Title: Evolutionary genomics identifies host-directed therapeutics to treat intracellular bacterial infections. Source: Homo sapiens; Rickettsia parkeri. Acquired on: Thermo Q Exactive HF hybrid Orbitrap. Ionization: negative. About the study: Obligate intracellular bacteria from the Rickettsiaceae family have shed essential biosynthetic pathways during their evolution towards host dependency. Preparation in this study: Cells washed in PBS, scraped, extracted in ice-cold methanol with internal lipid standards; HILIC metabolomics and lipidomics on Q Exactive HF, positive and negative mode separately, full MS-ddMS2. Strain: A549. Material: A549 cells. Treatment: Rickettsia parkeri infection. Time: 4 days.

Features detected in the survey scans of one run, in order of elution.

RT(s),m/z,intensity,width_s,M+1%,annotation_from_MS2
22,255.8221,3.5e6,1,-,
22,257.8191,3.5e6,1,-,
23,275.8241,2.0e6,2,-,
23,273.8273,2.0e6,2,-,
25,298.9429,7.6e7,3,4,
25,435.9577,2.2e6,3,-,
25,325.1842,1.8e6,3,16,
25,255.2329,4.9e6,3,17,
25,248.9603,4.6e6,2,-,
26,391.2887,1.1e7,2,23,
26,276.9916,6.5e6,1,-,
26,223.0195,5.0e6,1,-,
26,377.2728,4.8e6,3,-,
26,701.0235,3.1e6,2,-,
26,333.1558,1.9e6,2,-,
28,242.1760,2.9e6,3,17,C13H24NO3-
30,282.0983,2.4e6,2,13,C13H16NO6-
32,293.1760,4.2e6,2,18,
37,339.2653,1.8e7,2,20,
37,402.2610,2.9e6,2,21,
41,277.1809,7.6e6,3,20,
42,265.1480,8.1e6,3,14,
50,311.1688,4.2e6,5,20,C17H27O3S-
60,325.1844,3.8e6,6,23,C18H29O3S-
60,293.1791,2.3e6,4,15,
64,621.3054,2.0e6,3,33,LPI 20:3; C29H51O12P [M-H]-
67,271.2280,3.4e6,8,19,C16H31O3-
67,526.2578,1.9e6,3,31,
67,552.3314,2.3e6,3,24,
67,538.3154,1.9e6,3,24,
69,547.2836,3.4e6,3,29,
69,485.2827,2.4e8,3,33,
69,569.3153,6.3e6,3,37,
69,570.2611,2.7e6,4,25,
69,578.3161,2.1e6,3,50,
69,567.2861,1.9e6,4,56,
74,339.1999,2.5e6,5,24,
75,500.2788,5.5e6,3,29,
81,552.2740,4.9e6,3,31,
82,225.1857,1.8e6,3,-,
85,528.2736,2.3e7,3,30,
89,554.3469,3.2e6,3,30,
89,540.3314,2.7e6,3,29,C25H51NO9P-
91,473.2829,3.3e6,4,34,
98,554.3469,1.2e7,3,29,
98,540.3314,1.0e7,3,28,
99,502.2945,2.7e6,3,26,
99,580.3628,7.4e6,3,32,
99,566.3469,5.8e6,3,29,LPC 18:1; C26H52NO7P [M+HCOO]-
100,599.3211,1.0e7,3,30,LPI 18:0; C27H53O12P [M-H]-
100,452.2786,5.8e6,3,25,
100,524.2997,2.4e6,4,28,
102,478.2942,3.7e6,3,28,
102,301.2173,3.0e6,4,25,
105,554.2895,1.8e6,3,32,
106,390.2686,2.0e6,3,23,
107,587.4066,6.1e6,3,30,
107,573.3908,5.0e6,3,30,
108,580.3626,2.1e6,6,30,
108,566.3470,1.7e6,6,35,LPC 18:1; C26H52NO7P [M+HCOO]-
109,485.3380,4.3e6,3,26,
111,478.2941,4.9e6,4,28,
111,227.2013,4.1e7,3,15,
111,538.3520,2.3e6,3,30,
111,524.3361,1.9e6,3,35,
113,530.2893,7.5e6,3,29,
114,608.3578,2.4e6,3,33,
115,277.2173,7.9e6,4,19,
115,436.2834,3.4e7,3,24,
115,540.3677,5.3e6,3,25,
116,526.3518,4.9e6,3,30,
118,506.2889,7.8e6,4,27,C24H45NO8P-
119,327.2330,2.8e7,3,25,
119,438.2992,2.7e6,3,29,
125,387.2754,2.0e6,3,24,
126,462.2993,4.3e6,5,25,
129,253.2172,4.2e7,3,18,
131,387.2754,1.9e6,4,23,
133,303.2329,6.5e7,3,22,
136,437.2910,3.0e6,3,29,
139,241.2171,3.6e6,4,17,
142,291.2331,2.4e6,3,22,
142,279.2330,1.2e7,5,20,
146,329.2487,2.4e6,3,27,
150,582.3783,6.6e6,3,31,
150,568.3626,5.3e6,3,31,
152,279.2329,2.3e7,3,20,
152,329.2486,8.1e6,3,25,
154,480.3096,2.1e7,3,27,
154,267.2330,2.7e6,5,18,
163,305.2487,1.0e7,4,23,
168,355.2642,4.3e6,3,28,
169,389.2910,4.4e6,3,23,
169,375.2751,1.8e6,3,22,
170,293.1758,2.7e6,6,27,
170,337.2360,2.4e6,4,22,
170,255.2328,1.6e8,3,17,
170,511.4730,1.7e6,3,36,
172,305.2485,2.1e8,3,22,
172,387.2517,3.7e6,3,27,
172,685.5420,3.1e6,3,63,
172,611.5051,2.6e6,3,45,C40H67O4-
172,637.5244,2.0e6,3,46,
172,301.7893,1.8e6,3,-,
172,439.3065,1.7e7,3,26,
172,425.2910,8.7e6,3,29,
172,415.2621,7.5e6,3,28,
172,422.2913,2.7e6,3,36,
173,568.3987,1.9e6,3,26,
173,464.3145,2.2e7,3,27,
178,415.3065,1.9e7,3,26,
178,401.2907,8.9e6,3,24,
178,391.2625,6.0e6,3,26,
178,398.2910,2.6e6,3,28,
180,331.2643,9.1e6,4,25,
180,394.2628,1.9e6,18,-,
180,293.2486,2.9e6,3,20,
181,281.2486,2.6e8,4,20,
181,363.2517,4.7e6,4,21,
181,563.5050,3.7e6,3,43,C36H67O4-
181,613.5238,3.4e6,4,39,
182,349.2360,1.9e6,4,20,
183,534.3029,2.1e6,3,26,
186,465.3043,2.2e8,3,31,
186,931.6179,5.0e6,2,70,C54H91O8S2-
186,331.2644,4.1e6,3,22,
186,953.5993,2.8e6,3,57,
187,441.3222,3.3e6,3,29,
187,319.2641,9.6e6,3,25,
187,547.3079,3.9e6,4,35,
187,533.2921,2.9e6,4,-,
187,427.3063,1.7e6,3,35,
188,584.2999,2.4e6,2,26,
188,269.2487,3.5e6,6,23,
191,307.2643,2.8e7,6,22,
192,377.2729,4.3e6,55,-,
192,242.1760,2.1e6,3,13,C13H24NO3-
193,269.2487,5.0e6,3,16,
193,357.2800,2.5e6,3,20,
196,472.3467,2.6e6,3,28,
199,295.2642,2.7e6,5,22,
199,467.3379,1.9e6,3,32,
203,333.2800,2.1e7,3,24,
208,417.3223,4.2e6,3,26,
208,477.3586,1.7e6,3,24,
209,718.2151,2.2e6,3,34,
210,283.2642,3.4e8,3,19,
210,492.3459,1.3e7,3,29,
210,391.2887,1.0e7,47,24,
210,567.5361,6.9e6,2,42,
210,365.2671,6.7e6,3,20,
210,615.5396,6.0e6,3,38,
210,367.2439,2.6e6,4,20,
210,508.3496,2.3e6,4,31,
210,351.2515,2.0e6,3,17,
210,589.5182,2.0e6,3,45,C36H70NaO4-
210,505.3754,5.1e6,4,36,
210,293.1758,4.5e6,3,23,C17H25O4-
210,468.3151,3.0e6,2,23,
210,394.2629,2.6e6,7,25,
210,449.3125,2.1e6,5,38,
210,447.2704,1.8e6,3,24,
210,490.3210,1.8e6,2,-,
214,309.2800,2.6e7,4,23,
214,359.2957,2.4e6,3,29,
217,765.4725,2.8e6,3,52,
219,385.3113,2.0e6,3,31,
220,865.5042,5.9e7,3,54,
220,474.3623,5.1e6,3,32,
220,947.5072,1.9e6,4,63,
221,791.4883,2.0e7,5,49,
223,335.2956,5.9e6,3,27,
226,717.4725,4.8e6,6,44,PG 32:2; C38H71O10P [M-H]-
226,867.5197,2.8e6,3,55,C50H77O10P [M-H]-
227,383.3532,2.1e6,11,28,C24H47O3-
228,841.5040,4.7e6,3,57,PG 42:10; C48H75O10P [M-H]-
228,843.5180,2.7e6,3,47,
228,817.5043,2.3e7,4,52,
231,746.2464,2.6e6,3,30,
231,562.3883,2.8e6,4,33,
231,607.4225,3.0e6,3,44,
233,743.4883,6.8e6,8,48,PG 34:3; C40H73O10P [M-H]-
233,805.4887,6.5e6,4,44,PI 32:2; C41H75O13P [M-H]-
233,361.3113,2.1e6,4,28,
234,867.5198,2.0e7,3,55,
235,843.5197,9.1e6,3,55,PG 42:9; C48H77O10P [M-H]-
235,855.5072,2.4e6,8,54,
237,731.5358,1.8e6,3,41,
238,769.5037,5.8e6,11,49,PG 36:4; C42H75O10P [M-H]-
240,717.4725,2.0e6,4,49,
241,793.5041,2.0e7,3,50,
241,869.5355,2.9e6,4,57,PG 44:10; C50H79O10P [M-H]-
243,719.4880,1.0e7,3,48,PG 32:1; C38H73O10P [M-H]-
243,520.3773,1.7e6,4,29,
243,387.3269,3.9e6,3,25,
244,1354.7846,6.2e6,3,72,
245,819.5197,1.1e8,4,51,
246,1151.7066,1.3e7,4,58,
247,311.2956,8.5e6,3,22,
248,745.5039,3.5e7,7,48,PG 34:2; C40H75O10P [M-H]-
248,502.3939,2.0e6,3,35,
250,845.5351,1.6e7,4,54,PG 42:8; C48H79O10P [M-H]-
250,869.5351,2.9e6,4,55,
251,831.5046,9.3e6,4,51,PI 34:3; C43H77O13P [M-H]-
252,834.5875,1.8e6,4,59,
252,881.5202,4.9e6,7,55,PI 38:6; C47H79O13P [M-H]-
252,580.2153,4.2e6,3,27,
253,760.5147,2.7e6,9,42,PC 30:2; C38H72NO8P [M+CH3COO]-
253,337.3113,6.6e6,7,25,
255,795.5195,7.5e6,10,55,PG 38:5; C44H77O10P [M-H]-
256,771.5193,3.9e7,6,46,
256,907.5358,5.2e6,5,57,
256,774.2773,3.2e6,4,26,
256,807.5041,9.9e6,4,46,PI 32:1; C41H77O13P [M-H]-
257,363.3270,5.7e6,4,26,
258,733.4870,9.3e6,9,-,
259,857.5199,4.3e7,4,49,
259,833.5203,4.3e7,5,48,PI 34:2; C43H79O13P [M-H]-
261,782.4990,3.1e6,4,45,PS 36:4; C42H74NO10P [M-H]-
262,883.5358,6.9e7,6,55,
262,732.4834,2.2e7,9,-,PS 32:1; C38H72NO10P [M-H]-
262,821.5355,1.7e7,6,51,PG 40:6; C46H79O10P [M-H]-
262,449.3125,3.4e6,48,-,
262,734.4898,2.6e6,8,-,
263,719.4884,3.9e6,5,43,PG 32:1; C38H73O10P [M-H]-
264,463.3283,5.3e6,53,-,
265,797.5352,1.7e7,4,47,PG 38:4; C44H79O10P [M-H]-
265,719.5357,1.6e7,4,44,
265,733.5513,2.4e7,4,44,
265,808.5147,4.3e6,6,44,PS 38:5; C44H76NO10P [M-H]-
265,845.5197,3.5e6,4,52,PI 35:3; C44H79O13P [M-H]-
265,564.4038,2.3e6,4,41,LPE 24:0; C29H60NO7P [M-H]-
265,716.5360,1.8e6,4,51,
266,758.4988,2.1e7,7,41,PS 34:2; C40H74NO10P [M-H]-
266,745.5040,1.1e7,6,53,PG 34:2; C40H75O10P [M-H]-
267,754.2970,4.8e6,4,33,
267,721.5035,3.2e6,4,-,
269,786.5312,2.3e6,16,-,PC 32:3; C40H74NO8P [M+CH3COO]-
269,871.5355,5.7e6,5,52,PI 37:4; C46H81O13P [M-H]-
269,809.5342,2.2e6,4,47,PG 39:5; C45H79O10P [M-H]-
270,736.5149,1.5e7,4,44,PC 28:0; C36H72NO8P [M+CH3COO]-
270,722.4992,9.6e6,4,45,PC 28:0; C36H72NO8P [M+HCOO]-
270,823.5508,5.7e6,5,53,PG 40:5; C46H81O10P [M-H]-
271,747.5197,3.8e7,4,-,PG 34:1; C40H77O10P [M-H]-
271,759.5664,2.3e7,4,46,
271,745.5516,1.4e7,4,47,SM 34:2;O2; C39H77N2O6P [M+HCOO]-
271,847.5507,9.3e6,4,51,PG 42:7; C48H81O10P [M-H]-
271,784.5146,4.3e6,18,44,
272,833.5202,1.1e7,4,-,PI 34:2; C43H79O13P [M-H]-
274,754.2969,4.0e6,4,39,
275,843.5408,2.2e6,4,59,
276,773.5349,7.1e7,7,47,PG 36:2; C42H79O10P [M-H]-
278,869.5562,4.2e6,4,60,
278,740.5479,1.1e7,4,40,
279,812.5483,3.8e6,4,38,
279,811.5524,2.6e6,4,-,
279,810.5301,1.8e6,11,-,
280,718.5040,2.0e6,4,39,
280,762.5302,3.3e7,9,46,
280,748.5149,2.1e7,9,44,
281,799.5508,2.2e7,6,50,PG 38:3; C44H81O10P [M-H]-
281,859.5356,8.8e7,5,50,PI 36:3; C45H81O13P [M-H]-
282,909.5514,9.2e6,4,57,PI 40:6; C49H83O13P [M-H]-
283,824.5516,2.2e6,7,-,
284,733.5513,4.2e6,3,42,SM 33:1;O2; C38H77N2O6P [M+HCOO]-
284,754.2968,2.1e6,3,36,
284,747.5670,6.5e6,4,48,
285,834.5307,3.9e6,4,-,
285,775.5338,1.2e7,4,25,
286,788.5460,3.5e7,4,49,PC 32:2; C40H76NO8P [M+CH3COO]-
286,835.5357,2.5e7,4,48,
286,771.5304,2.9e6,5,-,
287,608.2469,8.3e6,4,30,
288,863.5578,5.5e6,8,-,
289,339.3267,5.5e6,4,27,
290,885.5515,1.8e8,5,53,PI 38:4; C47H83O13P [M-H]-
290,861.5513,3.7e7,16,51,PI 36:2; C45H83O13P [M-H]-
291,365.3423,1.5e7,5,26,
293,911.5672,6.2e6,8,55,PI 40:5; C49H85O13P [M-H]-
293,736.4934,4.2e6,4,46,C41H72NO8P [M-H]-
293,747.5196,3.1e7,5,45,
293,810.5305,1.5e7,4,50,
293,1496.0435,3.1e6,3,90,
294,825.5658,2.3e6,7,-,C46H83O10P [M-H]-
295,686.4775,4.4e6,4,42,
295,760.5145,4.5e7,5,42,PS 34:1; C40H76NO10P [M-H]-
296,391.3583,5.3e6,4,27,
297,824.5459,2.4e6,5,-,
298,873.5512,2.8e7,4,52,PI 37:3; C46H83O13P [M-H]-
298,845.5563,2.4e6,4,50,
299,773.5348,4.2e6,7,-,
301,871.5720,3.6e6,4,52,
301,900.5702,2.1e6,13,32,
303,761.5824,9.4e7,4,47,
303,747.5673,5.8e7,4,44,
303,744.5676,5.5e6,5,43,
303,1450.1336,2.1e6,4,83,
304,1464.1520,3.6e6,4,96,
304,687.5430,5.0e6,5,50,
306,491.3595,7.3e6,3,31,
306,463.3283,3.0e6,3,-,
307,505.3754,1.4e7,4,-,
307,751.5338,7.9e6,4,33,
307,911.5669,5.3e7,3,54,PI 40:5; C49H85O13P [M-H]-
307,775.5506,2.8e7,2,-,PG 36:1; C42H81O10P [M-H]-
307,764.5463,2.6e7,5,45,PC 30:0; C38H76NO8P [M+CH3COO]-
307,705.5086,1.7e7,3,58,
307,773.5356,9.1e6,4,-,
307,849.5458,3.1e6,5,-,
308,861.5514,7.0e8,3,52,PI 36:2; C45H83O13P [M-H]-
308,801.5669,1.3e8,5,-,PG 38:2; C44H83O10P [M-H]-
308,301.7861,7.0e6,3,-,
308,821.5558,6.7e6,5,45,
308,862.0143,2.2e6,3,-,
308,887.5671,1.5e9,3,52,PI 38:3; C47H85O13P [M-H]-
308,750.5308,1.7e7,4,-,PC 30:0; C38H76NO8P [M+HCOO]-
308,221.8994,1.1e7,3,19,
308,880.2034,3.3e6,3,-,
308,744.5218,2.9e6,4,-,
308,895.0229,2.8e6,2,-,
308,770.5364,1.7e6,4,-,
308,222.1501,6.1e6,3,-,
308,888.0528,5.6e6,4,-,
308,937.5824,3.4e6,4,50,
308,925.5836,2.4e6,4,-,
309,774.5303,8.5e7,4,44,PS 35:1; C41H78NO10P [M-H]-
309,221.8924,1.5e7,4,18,
309,222.1432,7.5e6,4,-,
309,887.1085,3.7e6,2,-,
309,859.5738,3.5e6,4,-,
309,802.5701,6.8e7,5,30,
309,871.5721,5.6e7,3,49,
309,836.5458,4.1e7,3,64,PS 40:5; C46H80NO10P [M-H]-
309,899.5668,3.0e7,4,51,PI 39:4; C48H85O13P [M-H]-
309,885.5501,1.7e7,4,45,PI 38:4; C47H83O13P [M-H]-
309,301.7957,8.3e6,4,-,
309,325.1843,7.1e6,4,-,
309,265.1480,6.5e6,4,-,
309,339.2000,4.2e6,4,-,
309,886.5947,3.6e6,2,-,
309,784.5150,3.1e6,3,-,
309,228.3971,2.4e6,3,-,
309,897.5857,2.2e6,3,-,
309,859.5322,2.2e6,4,-,
310,812.5461,2.8e8,3,49,
310,913.5825,2.3e8,3,55,PI 40:4; C49H87O13P [M-H]-
310,786.5303,1.8e8,3,43,PS 36:2; C42H78NO10P [M-H]-
310,760.5147,1.4e8,3,43,PS 34:1; C40H76NO10P [M-H]-
310,875.5671,4.4e7,4,59,PI 37:2; C46H85O13P [M-H]-
310,746.5354,4.3e7,3,43,
310,847.5720,3.3e7,3,45,
310,800.5467,3.1e7,3,-,PS 37:2; C43H80NO10P [M-H]-
310,810.5305,2.8e7,3,61,
310,720.4983,2.5e7,3,48,
310,712.4932,2.1e7,3,39,PE 34:3; C39H72NO8P [M-H]-
310,824.5456,1.5e7,3,60,C45H79NO10P-
310,673.4822,1.2e7,3,44,
310,659.5147,9.9e6,3,59,
310,311.1686,8.5e6,4,-,C17H27O3S-
310,700.4944,6.5e6,3,32,PE 33:2; C38H72NO8P [M-H]-
310,794.5351,3.5e6,4,-,
310,834.5288,3.5e6,4,-,
310,885.5901,3.4e6,3,-,
310,835.5339,3.2e6,2,-,
310,798.5316,3.0e6,3,-,
310,731.5242,3.0e6,3,-,
310,758.4987,2.6e6,3,-,
310,228.4029,2.3e6,3,-,
310,851.5736,2.2e6,5,-,
310,728.5252,2.0e6,3,-,
310,715.4944,2.0e6,5,-,
310,707.5244,9.5e7,3,41,
310,826.5622,1.4e7,3,-,
310,759.5198,9.3e6,4,-,
310,738.5097,8.4e6,3,57,PE 36:4; C41H74NO8P [M-H]-
310,702.5454,6.3e6,3,35,
310,840.5788,6.1e6,5,49,
310,850.5589,5.4e6,5,-,
310,772.5507,4.3e6,2,-,
310,799.5513,3.9e6,6,-,
310,589.4518,2.4e6,2,-,
310,670.4835,2.3e6,4,-,
310,297.1527,2.1e6,4,-,
310,827.5827,1.9e7,2,57,PG 40:3; C46H85O10P [M-H]-
310,796.5505,3.8e6,3,53,
310,733.5403,2.3e6,1,-,
311,506.3777,5.3e6,5,-,
311,463.3285,3.2e6,4,-,
311,492.3625,2.3e6,3,-,
313,1522.1073,2.8e6,4,92,
313,1508.0891,1.8e6,4,104,
313,774.5517,2.4e6,4,-,
314,887.5673,5.7e8,5,54,PI 38:3; C47H85O13P [M-H]-
314,221.8925,5.3e6,5,18,
314,891.5789,4.1e6,4,20,
314,222.1432,2.7e6,5,-,
314,888.4680,1.8e6,5,-,
315,222.1502,2.3e6,5,-,
316,840.5769,7.2e6,5,51,
316,762.5095,2.9e6,4,40,
